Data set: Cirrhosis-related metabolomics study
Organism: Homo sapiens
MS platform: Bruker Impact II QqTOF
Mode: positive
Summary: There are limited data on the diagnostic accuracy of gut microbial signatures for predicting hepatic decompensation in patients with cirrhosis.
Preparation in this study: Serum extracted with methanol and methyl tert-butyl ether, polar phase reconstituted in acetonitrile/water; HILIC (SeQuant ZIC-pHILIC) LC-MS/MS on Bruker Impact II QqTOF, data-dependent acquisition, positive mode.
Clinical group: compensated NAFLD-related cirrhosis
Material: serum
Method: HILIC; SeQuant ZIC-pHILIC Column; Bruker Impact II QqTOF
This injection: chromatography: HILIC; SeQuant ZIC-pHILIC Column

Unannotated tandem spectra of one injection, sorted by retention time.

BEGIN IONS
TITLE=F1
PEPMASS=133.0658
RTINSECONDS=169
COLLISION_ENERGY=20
86.097 999
END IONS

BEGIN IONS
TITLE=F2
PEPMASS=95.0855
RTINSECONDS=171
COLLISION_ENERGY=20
95.086 999
END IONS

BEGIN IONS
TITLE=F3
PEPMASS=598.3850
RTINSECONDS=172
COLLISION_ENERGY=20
89.059 41
169.087 56
180.103 82
187.097 147
255.160 148
271.153 56
273.170 642
274.175 106
289.165 52
291.180 999
292.184 139
305.187 50
306.191 38
308.207 193
END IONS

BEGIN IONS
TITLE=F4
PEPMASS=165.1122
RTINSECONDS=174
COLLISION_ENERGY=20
89.060 999
END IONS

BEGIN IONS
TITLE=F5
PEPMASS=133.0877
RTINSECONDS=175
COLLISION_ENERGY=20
86.097 999
END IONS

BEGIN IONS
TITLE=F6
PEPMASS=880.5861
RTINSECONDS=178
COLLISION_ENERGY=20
89.059 43
103.075 45
133.087 40
600.507 71
601.518 382
602.523 132
603.535 999
604.537 420
605.548 196
606.554 70
861.542 48
863.565 126
864.566 77
880.593 60
END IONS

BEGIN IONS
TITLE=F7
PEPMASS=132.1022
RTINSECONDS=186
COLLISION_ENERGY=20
86.096 999
END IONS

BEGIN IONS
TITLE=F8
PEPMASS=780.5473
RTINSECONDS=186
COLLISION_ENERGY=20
87.081 227
89.060 999
101.060 282
103.075 388
133.087 923
147.102 286
177.113 298
191.129 416
END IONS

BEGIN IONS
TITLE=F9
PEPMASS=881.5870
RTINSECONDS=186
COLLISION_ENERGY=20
89.061 37
103.075 33
133.086 32
601.519 218
602.523 155
603.534 999
604.539 433
605.544 165
606.553 71
863.564 139
864.571 79
865.569 35
881.592 30
END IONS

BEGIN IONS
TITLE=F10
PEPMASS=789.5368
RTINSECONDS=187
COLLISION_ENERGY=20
87.082 289
89.059 999
103.075 560
133.086 885
147.102 325
177.113 369
191.127 276
END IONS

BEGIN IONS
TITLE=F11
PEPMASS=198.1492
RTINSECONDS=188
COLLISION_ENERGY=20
123.081 999
END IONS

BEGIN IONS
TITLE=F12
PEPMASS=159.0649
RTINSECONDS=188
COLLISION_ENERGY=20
112.112 599
140.108 999
END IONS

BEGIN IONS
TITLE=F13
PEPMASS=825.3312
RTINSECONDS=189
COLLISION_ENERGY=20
87.081 276
89.060 999
103.075 392
133.087 537
147.101 329
177.113 270
191.127 288
549.485 388
END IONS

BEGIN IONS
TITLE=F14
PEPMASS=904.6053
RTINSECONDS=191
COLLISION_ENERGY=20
89.060 26
133.085 28
341.304 34
625.522 73
626.529 54
627.535 999
628.536 431
629.546 293
630.549 106
631.563 23
887.563 117
888.569 105
889.572 52
890.581 25
END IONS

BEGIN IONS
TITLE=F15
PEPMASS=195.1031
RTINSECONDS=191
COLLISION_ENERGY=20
89.060 999
END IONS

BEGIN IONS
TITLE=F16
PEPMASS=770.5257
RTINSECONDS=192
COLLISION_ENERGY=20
89.060 999
103.075 619
133.088 721
147.101 637
191.128 433
END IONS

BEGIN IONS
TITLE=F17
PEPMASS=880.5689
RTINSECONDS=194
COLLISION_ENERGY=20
89.060 54
133.088 42
600.509 90
601.520 329
602.524 142
603.535 999
604.537 429
605.547 196
606.549 49
861.544 43
863.561 135
864.572 83
865.565 33
END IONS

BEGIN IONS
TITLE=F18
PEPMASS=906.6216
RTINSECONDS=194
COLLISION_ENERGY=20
89.060 31
103.075 22
341.304 23
626.519 26
627.535 999
628.541 443
629.547 319
630.553 122
631.554 32
663.460 23
887.560 114
888.563 78
889.580 55
904.591 37
END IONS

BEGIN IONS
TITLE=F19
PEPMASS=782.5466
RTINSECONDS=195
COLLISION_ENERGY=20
89.060 999
103.076 485
133.087 485
147.101 242
177.113 214
191.129 281
END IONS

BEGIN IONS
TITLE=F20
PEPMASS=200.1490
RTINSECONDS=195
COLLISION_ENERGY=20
123.081 999
184.134 789
END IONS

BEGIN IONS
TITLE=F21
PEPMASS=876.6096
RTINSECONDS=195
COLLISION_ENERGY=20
89.060 61
103.075 40
133.086 83
599.504 358
600.505 163
601.518 474
602.524 187
603.535 999
604.536 215
859.535 81
860.538 43
861.545 69
863.567 132
END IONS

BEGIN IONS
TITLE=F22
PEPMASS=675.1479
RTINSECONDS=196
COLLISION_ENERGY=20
89.060 999
103.075 397
133.086 891
147.103 365
END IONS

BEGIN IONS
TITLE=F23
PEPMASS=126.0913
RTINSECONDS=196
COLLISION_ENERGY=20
98.060 949
126.092 999
END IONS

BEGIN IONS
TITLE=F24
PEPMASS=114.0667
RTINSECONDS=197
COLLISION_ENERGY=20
70.065 786
114.066 999
END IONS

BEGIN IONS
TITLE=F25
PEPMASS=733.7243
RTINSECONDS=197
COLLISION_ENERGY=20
73.065 169
89.060 999
101.061 196
103.076 488
133.087 573
147.102 190
177.114 201
191.129 330
END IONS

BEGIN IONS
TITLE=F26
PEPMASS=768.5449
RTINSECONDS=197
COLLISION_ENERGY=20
85.065 231
89.060 999
103.076 557
133.087 738
147.102 356
161.119 247
191.128 295
END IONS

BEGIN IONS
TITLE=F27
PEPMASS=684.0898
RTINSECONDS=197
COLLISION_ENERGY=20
89.060 999
103.076 418
133.086 458
147.102 322
177.112 301
664.452 620
665.457 242
END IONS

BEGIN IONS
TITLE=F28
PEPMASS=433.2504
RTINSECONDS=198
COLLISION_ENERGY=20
119.086 999
135.081 283
171.103 231
189.111 199
207.090 172
227.126 224
229.143 795
235.098 174
255.159 230
257.175 670
383.210 214
397.224 502
401.218 364
415.213 345
END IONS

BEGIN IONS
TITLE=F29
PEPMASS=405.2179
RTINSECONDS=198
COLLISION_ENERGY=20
201.112 586
229.143 668
257.174 999
387.203 585
403.092 607
END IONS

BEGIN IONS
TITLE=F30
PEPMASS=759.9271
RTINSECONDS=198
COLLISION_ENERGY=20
89.060 999
101.060 399
103.076 625
133.087 875
147.102 437
191.128 262
END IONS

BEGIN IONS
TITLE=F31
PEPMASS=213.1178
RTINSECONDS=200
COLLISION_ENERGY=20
89.061 903
107.086 744
131.086 510
149.097 501
177.092 999
END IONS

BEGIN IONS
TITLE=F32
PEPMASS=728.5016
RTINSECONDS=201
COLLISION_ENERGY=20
87.080 294
89.060 999
101.060 287
103.076 393
133.087 696
145.123 233
147.102 530
177.111 400
191.129 255
END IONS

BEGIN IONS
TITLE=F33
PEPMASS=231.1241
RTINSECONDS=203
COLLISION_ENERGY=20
69.070 471
85.029 688
93.071 985
107.087 577
117.071 454
135.081 999
137.061 497
177.092 769
199.097 998
END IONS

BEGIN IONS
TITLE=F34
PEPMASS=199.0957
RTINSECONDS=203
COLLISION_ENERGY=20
140.107 999
END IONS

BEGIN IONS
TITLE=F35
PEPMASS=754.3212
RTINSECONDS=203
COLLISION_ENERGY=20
89.060 986
101.059 321
103.076 649
133.087 999
147.102 273
177.111 310
191.129 328
END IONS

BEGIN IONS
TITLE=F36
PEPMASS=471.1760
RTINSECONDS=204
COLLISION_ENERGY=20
299.138 383
325.116 494
371.158 273
429.167 300
471.177 999
END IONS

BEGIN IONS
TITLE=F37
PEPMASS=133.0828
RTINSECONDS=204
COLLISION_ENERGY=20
86.097 999
END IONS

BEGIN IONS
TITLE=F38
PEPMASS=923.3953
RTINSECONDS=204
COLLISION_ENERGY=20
89.060 999
END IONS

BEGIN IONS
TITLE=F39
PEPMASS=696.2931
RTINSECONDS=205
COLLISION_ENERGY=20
87.044 343
89.059 999
101.060 296
103.076 494
133.087 760
END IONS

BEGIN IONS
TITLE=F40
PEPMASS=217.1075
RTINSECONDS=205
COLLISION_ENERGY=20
123.081 999
END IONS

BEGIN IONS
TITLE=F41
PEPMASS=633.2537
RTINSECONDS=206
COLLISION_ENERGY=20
89.060 156
633.255 999
END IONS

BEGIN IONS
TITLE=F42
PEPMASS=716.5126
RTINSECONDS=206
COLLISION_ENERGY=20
89.060 999
101.061 265
103.076 381
133.087 643
147.104 433
177.114 277
191.128 244
END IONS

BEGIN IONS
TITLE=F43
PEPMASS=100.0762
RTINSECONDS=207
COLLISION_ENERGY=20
100.075 999
END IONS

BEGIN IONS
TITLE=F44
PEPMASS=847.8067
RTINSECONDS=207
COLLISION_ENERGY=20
89.060 267
103.075 302
117.092 136
133.087 240
177.113 165
185.129 686
575.502 999
END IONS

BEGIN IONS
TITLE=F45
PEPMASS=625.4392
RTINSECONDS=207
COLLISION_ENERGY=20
89.060 999
END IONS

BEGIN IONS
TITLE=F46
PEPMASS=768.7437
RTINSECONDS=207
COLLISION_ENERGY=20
87.082 272
89.059 999
103.075 623
133.086 804
147.102 390
177.114 233
191.128 381
END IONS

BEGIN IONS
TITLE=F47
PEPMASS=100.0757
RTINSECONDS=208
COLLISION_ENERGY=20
100.076 999
END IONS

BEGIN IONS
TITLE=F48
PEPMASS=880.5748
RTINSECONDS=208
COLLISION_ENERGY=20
89.060 42
103.076 33
133.086 44
600.505 78
601.521 318
602.525 167
603.535 999
604.539 416
605.548 202
606.554 65
861.548 42
863.567 178
864.569 54
865.579 50
END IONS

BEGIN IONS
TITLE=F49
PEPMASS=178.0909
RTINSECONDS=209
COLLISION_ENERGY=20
100.076 372
114.092 999
118.065 403
END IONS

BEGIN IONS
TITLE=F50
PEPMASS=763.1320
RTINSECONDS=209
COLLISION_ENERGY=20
89.060 999
103.075 515
133.087 964
147.102 407
177.114 296
191.129 277
205.146 228
END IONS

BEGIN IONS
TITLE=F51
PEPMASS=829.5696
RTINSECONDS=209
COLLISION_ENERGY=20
87.081 338
89.060 999
103.075 727
133.086 644
549.487 370
END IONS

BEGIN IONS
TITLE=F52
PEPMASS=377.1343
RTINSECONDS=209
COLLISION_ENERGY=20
114.067 840
137.096 659
155.107 999
END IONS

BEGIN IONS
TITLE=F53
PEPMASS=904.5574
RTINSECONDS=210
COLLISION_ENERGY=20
89.060 39
133.086 24
341.304 37
625.521 106
626.523 54
627.535 999
628.539 442
629.547 289
630.555 122
631.560 28
887.568 126
888.564 72
889.580 52
890.579 32
END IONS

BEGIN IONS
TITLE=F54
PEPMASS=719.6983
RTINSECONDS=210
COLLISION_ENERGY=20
73.065 310
87.082 304
89.060 966
103.076 595
117.091 305
133.087 999
147.103 338
191.127 396
END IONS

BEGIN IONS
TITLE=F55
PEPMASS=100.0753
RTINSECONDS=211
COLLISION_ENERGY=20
100.077 999
END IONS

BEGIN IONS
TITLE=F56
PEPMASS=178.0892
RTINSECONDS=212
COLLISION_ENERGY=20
71.050 209
100.076 466
114.092 999
118.066 297
END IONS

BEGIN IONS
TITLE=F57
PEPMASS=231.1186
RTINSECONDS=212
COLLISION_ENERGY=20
85.028 458
91.054 438
93.070 999
107.087 550
109.065 297
130.051 271
131.086 291
135.082 965
137.061 457
153.093 275
163.075 371
177.092 554
181.088 324
199.097 808
END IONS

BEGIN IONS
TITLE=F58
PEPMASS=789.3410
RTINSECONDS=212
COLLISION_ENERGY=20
89.060 999
103.075 504
133.087 616
147.101 432
177.115 232
191.128 227
END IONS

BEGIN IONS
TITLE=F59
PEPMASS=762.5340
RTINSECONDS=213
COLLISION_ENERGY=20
89.060 999
101.060 226
101.096 242
103.076 495
133.087 650
147.102 482
177.113 213
191.129 452
205.145 266
END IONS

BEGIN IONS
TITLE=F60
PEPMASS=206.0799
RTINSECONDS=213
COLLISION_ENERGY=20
81.070 280
87.044 510
95.086 514
115.039 748
123.082 999
131.050 393
151.076 523
169.087 302
173.081 280
187.097 316
END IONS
